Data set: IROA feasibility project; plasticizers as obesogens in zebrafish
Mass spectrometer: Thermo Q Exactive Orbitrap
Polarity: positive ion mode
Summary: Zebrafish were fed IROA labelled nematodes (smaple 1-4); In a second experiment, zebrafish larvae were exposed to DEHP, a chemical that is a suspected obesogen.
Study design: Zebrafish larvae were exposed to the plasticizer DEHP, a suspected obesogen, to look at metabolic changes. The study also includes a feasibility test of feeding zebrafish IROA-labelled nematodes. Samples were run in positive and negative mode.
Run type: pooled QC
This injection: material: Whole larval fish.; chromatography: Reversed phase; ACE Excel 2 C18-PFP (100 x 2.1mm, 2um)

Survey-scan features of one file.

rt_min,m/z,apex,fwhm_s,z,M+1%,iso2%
13.60,199.169,1.5e5,4,1,16,-
13.60,276.651,5.0e5,3,-,-,-
13.60,513.337,1.4e5,2,1,34,11
13.61,267.646,4.7e5,6,2,32,-
13.61,515.313,3.6e5,3,2,53,-
13.61,288.160,5.6e5,5,-,-,-
13.61,297.166,3.4e5,3,2,31,-
13.62,421.230,4.1e5,3,1,19,-
13.63,84.064,5.2e5,6,-,-,-
13.65,480.307,1.4e6,3,1,26,5
13.65,81.521,2.9e5,2,-,-,-
13.66,247.226,3.2e5,3,1,19,-
13.67,269.209,2.1e5,3,1,15,-
13.68,81.521,3.2e5,8,-,-,-
13.69,170.096,1.5e5,3,-,-,-
13.70,438.296,2.5e5,3,1,24,4
13.72,258.279,2.6e5,3,1,18,-
13.74,167.012,2.1e5,44,1,7,-
13.75,239.164,2.6e5,2,1,14,-
13.77,105.110,1.4e5,26,-,-,-
13.79,347.125,1.5e5,3,-,-,-
13.79,280.655,4.4e5,4,2,31,-
13.80,279.101,5.6e5,2,1,18,2
13.80,251.069,1.9e5,2,1,17,-
13.81,81.521,2.8e5,3,-,-,-
13.84,204.138,5.8e5,2,1,14,-
13.85,140.068,8.5e5,22,1,5,-
13.85,81.521,2.8e5,3,-,-,-
13.86,214.253,4.6e5,4,1,15,-
13.88,482.360,5.4e5,5,1,25,-
13.90,411.093,9.3e5,3,1,33,20
13.90,371.100,6.9e5,3,1,32,20
13.90,389.111,4.4e5,3,1,37,23
13.90,297.082,1.7e5,3,1,26,16
13.90,88.076,1.6e5,25,-,-,-
13.90,223.063,1.4e5,3,-,-,-
13.92,209.154,4.7e5,3,1,14,-
13.93,480.342,4.4e5,5,1,29,-
13.94,81.521,2.8e5,4,-,-,-
13.96,300.290,2.9e5,3,1,21,-
13.96,451.230,1.7e5,2,-,-,-
13.97,81.521,2.4e5,4,-,-,-
14.00,325.144,1.4e5,2,1,27,-
14.03,81.521,2.1e5,6,-,-,-
14.05,510.356,4.0e5,5,1,30,-
14.06,508.376,3.5e5,5,1,32,-
14.07,548.368,2.9e5,3,1,34,6
14.07,209.154,1.9e5,3,1,13,-
14.11,690.444,1.8e5,3,1,40,12
14.11,673.412,1.8e5,3,1,36,11
14.14,249.184,4.6e5,2,1,17,-
14.14,283.224,1.4e5,3,1,16,-
14.14,366.319,2.1e5,3,1,22,-
14.16,510.357,9.6e5,4,1,29,5
14.16,363.220,2.5e5,3,1,22,-
14.18,81.521,1.9e5,2,-,-,-
14.20,255.231,2.3e5,3,1,17,-
14.20,277.178,1.2e6,2,1,19,2
14.20,299.161,1.1e6,2,1,17,2
14.20,322.238,7.3e5,3,1,20,3
14.20,203.107,6.2e5,2,1,13,-
14.20,308.221,3.3e5,3,1,21,3
14.20,161.096,2.7e5,2,1,13,-
14.20,315.135,2.4e5,2,1,19,8
14.21,327.250,1.7e5,3,1,18,-
14.21,305.267,1.6e5,3,1,21,-
14.22,322.293,2.4e5,3,1,19,-
14.22,81.521,1.9e5,4,-,-,-
14.27,283.262,1.4e5,2,1,20,-
14.29,81.521,1.7e5,4,-,-,-
14.29,482.325,1.8e5,3,1,23,5
14.30,219.174,7.5e5,3,1,18,1
14.31,283.224,2.7e5,3,1,15,-
14.31,261.241,2.4e5,3,1,17,-
14.35,269.246,2.8e5,3,1,19,-
14.46,283.262,2.8e5,3,1,18,-
14.49,88.076,1.5e5,29,-,-,-
14.51,370.295,1.5e5,4,1,25,-
14.53,277.178,7.8e5,3,1,19,2
14.53,262.143,3.2e5,3,1,15,-
14.53,203.107,2.0e5,3,1,15,-
14.55,365.135,3.8e5,7,-,-,-
14.55,546.351,2.5e5,5,1,30,6
14.59,283.262,2.2e5,3,1,19,-
14.59,718.474,4.4e5,2,1,39,12
14.59,701.448,3.9e5,2,1,41,10
14.59,723.429,2.8e5,2,1,43,10
14.60,163.075,6.4e5,7,1,10,-
14.60,343.153,3.2e5,7,1,23,4
14.61,360.179,1.6e5,3,1,26,-
14.61,474.304,5.0e5,3,1,31,5
14.61,457.277,2.3e5,3,1,28,5
14.61,479.260,3.8e5,3,1,26,5
14.63,526.430,1.7e5,8,1,30,7
14.71,482.405,3.0e5,7,1,32,-
14.72,301.237,2.0e5,2,1,21,-
14.72,301.141,5.9e5,5,1,18,3
14.72,313.144,5.4e5,3,1,23,3
14.72,205.086,1.1e6,2,1,13,1
14.73,275.258,1.5e5,3,1,19,-
14.75,380.335,2.2e5,3,1,24,-
14.76,466.327,2.3e5,3,1,23,-
14.78,88.076,1.4e5,4,1,7,-
14.78,438.379,4.1e5,7,1,27,5
14.79,443.335,1.4e5,7,1,25,-
14.80,228.232,1.9e5,3,1,16,-
14.82,149.044,1.5e5,2,-,-,-
14.82,445.120,7.7e5,2,1,43,26
14.82,463.129,6.2e5,2,1,38,27
14.82,485.110,3.9e5,2,1,40,30
14.82,480.157,3.6e5,2,1,42,29
14.82,223.063,3.1e5,2,-,-,-
14.82,371.100,2.7e5,2,1,31,20
14.82,190.071,2.5e5,2,-,-,-
14.82,297.081,2.0e5,2,1,26,16
14.82,167.055,2.0e5,2,-,-,-
14.83,488.322,2.0e5,2,1,30,4
14.83,550.384,1.6e5,5,1,39,-
14.83,336.309,2.5e5,3,1,22,-
14.83,319.284,1.5e5,3,1,22,-
14.86,88.076,1.5e5,3,-,-,-
14.86,394.352,5.3e5,6,1,22,4
14.86,399.308,1.7e5,7,1,24,-
14.86,377.324,1.8e5,8,1,24,-
14.94,297.239,1.7e5,3,1,19,-
14.95,275.258,2.1e5,3,1,17,-
14.96,333.299,2.2e5,7,1,22,-
14.96,355.280,2.0e5,7,1,21,-
14.96,350.326,4.7e5,7,1,21,3
14.96,299.257,1.6e5,3,1,19,-
15.04,199.169,3.0e5,3,1,13,-
15.04,111.117,1.6e5,3,1,9,-
15.05,403.231,1.5e5,2,1,21,-
15.11,502.338,1.7e5,5,1,30,7
15.12,371.182,1.7e5,3,1,20,-
15.13,349.201,2.1e5,3,1,24,-
15.14,85.076,1.4e5,1,-,-,-
15.16,88.076,1.5e5,29,1,6,-
15.18,300.290,1.8e5,3,1,21,-
15.20,443.238,1.5e5,3,1,26,-
15.21,125.096,2.7e5,3,1,10,-
15.23,280.263,1.5e5,3,1,20,-
15.26,407.278,3.3e5,3,1,28,5
15.26,429.261,1.7e5,3,1,26,-
15.29,355.283,2.4e5,3,1,20,-
15.32,283.262,2.7e5,3,1,20,-
15.32,303.231,2.1e5,3,1,21,-
15.36,88.076,1.4e5,5,-,-,-
15.42,119.086,2.2e5,3,1,10,-
15.43,415.304,4.3e5,3,1,27,5
15.43,432.331,2.2e5,3,1,27,-
15.43,437.285,2.1e5,3,1,26,4
15.43,88.076,1.5e5,1,-,-,-
15.43,257.174,1.4e5,3,1,16,-
15.44,221.153,1.9e5,3,1,14,-
15.45,330.335,7.3e5,6,1,22,3
15.47,279.231,1.1e6,3,1,20,2
15.49,88.076,1.5e5,7,-,-,-
15.49,251.047,1.5e5,3,1,14,-
15.52,430.317,1.4e5,4,1,28,-
15.55,424.343,2.6e5,5,1,31,-
15.67,88.076,1.4e5,7,-,-,-
15.68,554.174,9.7e5,3,1,52,35
15.68,371.100,8.2e5,3,1,32,21
15.68,559.132,2.4e5,3,1,55,35
15.68,223.063,1.6e5,3,-,-,-
15.68,519.140,1.4e5,3,1,50,35
15.68,331.190,1.8e5,3,1,24,-
15.73,74.060,1.5e5,59,-,-,-
15.74,329.247,6.2e5,3,1,32,4
15.74,256.299,1.9e5,7,-,-,-
15.75,71.085,1.7e5,3,-,-,-
15.82,74.060,1.6e5,13,-,-,-
15.82,88.076,1.5e5,16,-,-,-
15.82,405.262,1.3e5,2,1,25,-
15.83,127.111,2.1e5,3,1,13,-
15.83,422.290,1.4e5,3,1,29,-
15.85,530.367,4.1e5,3,1,31,8
15.85,535.323,2.1e5,3,1,26,7
15.94,255.231,3.7e5,3,1,17,-
15.96,88.076,1.4e5,2,-,-,-
15.98,305.247,1.2e6,3,1,20,3
16.02,88.076,1.5e5,5,-,-,-
16.04,315.251,9.6e5,4,1,21,3
16.04,332.279,2.8e5,3,1,21,-
16.04,177.127,1.9e5,3,1,14,-
16.05,337.235,3.2e5,4,1,21,4
16.07,331.282,7.6e5,3,1,21,-
16.07,313.273,2.4e5,4,1,22,-
16.07,88.076,1.5e5,5,-,-,-
16.09,256.263,4.0e5,4,1,17,-
16.09,255.231,1.4e5,4,-,-,-
16.12,74.060,1.4e5,6,-,-,-
16.12,331.262,1.3e5,3,-,-,-
16.14,127.112,2.3e5,3,1,11,-
16.15,85.076,1.7e5,1,-,-,-
16.17,282.279,1.3e6,3,1,18,2
16.17,85.076,2.0e5,1,-,-,-
16.18,223.169,1.5e5,3,1,17,-
16.21,357.299,4.6e5,3,1,22,3
